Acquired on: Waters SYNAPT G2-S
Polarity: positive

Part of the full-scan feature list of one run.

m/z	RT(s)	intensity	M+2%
409.232	644	5.5e2	-
370.277	644	4.7e2	-
452.273	644	4.4e2	-
303.717	644	3.6e2	-
199.186	646	7.1e2	-
376.275	646	6.1e2	-
405.789	646	5.4e2	-
269.706	646	5.0e2	-
345.211	646	4.6e2	-
354.261	646	4.5e2	-
452.291	646	4.4e2	-
320.729	646	4.4e2	-
425.243	646	3.2e2	-
553.361	646	3.2e2	-
385.284	649	6.8e2	-
342.250	649	6.7e2	-
388.250	649	5.5e2	-
411.264	649	5.4e2	-
404.308	649	4.7e2	-
226.150	649	3.2e2	-
143.139	651	6.5e2	-
342.262	651	6.1e2	-
361.267	651	5.9e2	-
370.787	651	5.2e2	-
289.701	651	4.9e2	-
438.256	651	4.6e2	-
309.281	653	7.0e2	-
370.274	653	6.5e2	-
86.060	653	4.5e2	-
351.193	653	4.5e2	-
79.984	653	4.0e2	-
200.635	653	3.7e2	-
85.076	653	3.5e2	-
431.290	655	6.6e2	-
385.276	655	6.6e2	-
291.209	655	6.4e2	-
291.202	655	5.0e2	-
377.281	655	5.0e2	-
510.321	655	5.0e2	-
320.723	655	4.3e2	-
